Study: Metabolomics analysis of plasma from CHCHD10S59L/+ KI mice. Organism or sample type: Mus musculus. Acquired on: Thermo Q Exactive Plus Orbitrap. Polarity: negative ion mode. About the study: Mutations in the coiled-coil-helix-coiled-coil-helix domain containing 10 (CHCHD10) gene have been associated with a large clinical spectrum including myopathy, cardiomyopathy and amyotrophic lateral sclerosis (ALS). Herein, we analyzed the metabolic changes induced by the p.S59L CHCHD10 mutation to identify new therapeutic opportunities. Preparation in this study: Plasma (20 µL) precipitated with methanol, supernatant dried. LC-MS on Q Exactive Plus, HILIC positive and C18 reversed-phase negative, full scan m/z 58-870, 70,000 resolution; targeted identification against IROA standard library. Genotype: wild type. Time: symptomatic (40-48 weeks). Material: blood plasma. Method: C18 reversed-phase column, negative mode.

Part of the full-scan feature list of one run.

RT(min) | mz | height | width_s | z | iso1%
9.82 | 153.018 | 6.0e5 | 5 | - | -
9.82 | 315.146 | 1.3e5 | 4 | - | -
9.83 | 469.165 | 5.6e5 | 3 | 1 | 29
9.83 | 295.167 | 4.0e5 | 3 | 1 | 17
9.83 | 373.190 | 2.4e5 | 3 | - | -
9.83 | 281.101 | 1.4e5 | 4 | - | -
9.83 | 280.117 | 1.4e5 | 3 | - | -
9.83 | 285.146 | 1.3e5 | 4 | - | -
9.84 | 152.034 | 2.1e5 | 3 | - | -
9.84 | 239.903 | 1.6e5 | 45 | - | -
9.85 | 153.018 | 5.4e5 | 3 | - | -
9.85 | 333.094 | 1.7e5 | 4 | - | -
9.86 | 265.106 | 7.4e5 | 4 | 1 | 13
9.86 | 341.209 | 6.4e5 | 3 | 1 | 20
9.86 | 460.213 | 2.8e5 | 4 | 1 | 22
9.86 | 336.144 | 1.6e5 | 3 | - | -
9.86 | 461.167 | 1.4e5 | 4 | - | -
9.86 | 211.097 | 8.2e5 | 4 | 1 | 14
9.86 | 167.107 | 1.9e5 | 4 | - | -
9.87 | 194.045 | 3.2e5 | 3 | - | -
9.87 | 167.032 | 2.6e5 | 61 | - | -
9.87 | 279.085 | 1.6e5 | 3 | - | -
9.87 | 177.055 | 1.3e5 | 4 | - | -
9.88 | 118.926 | 3.6e5 | 5 | - | -
9.88 | 381.107 | 3.5e5 | 3 | 1 | 23
9.88 | 426.204 | 1.6e5 | 4 | 1 | 34
9.88 | 104.927 | 1.2e5 | 35 | - | -
9.89 | 117.918 | 6.0e5 | 62 | - | -
9.89 | 185.027 | 4.1e5 | 6 | 1 | 18
9.89 | 452.206 | 1.5e5 | 3 | 1 | 24
9.89 | 173.118 | 6.8e5 | 4 | - | -
9.90 | 473.197 | 1.3e5 | 3 | 1 | 35
9.90 | 387.251 | 4.6e5 | 4 | 1 | 23
9.91 | 337.214 | 5.1e5 | 4 | 1 | 26
9.91 | 134.060 | 3.9e5 | 3 | 1 | 10
9.91 | 243.135 | 1.2e5 | 3 | - | -
9.91 | 227.129 | 5.3e5 | 4 | 1 | 15
9.91 | 178.050 | 3.2e5 | 4 | - | -
9.91 | 200.129 | 1.9e5 | 4 | - | -
9.91 | 209.118 | 1.4e5 | 4 | - | -
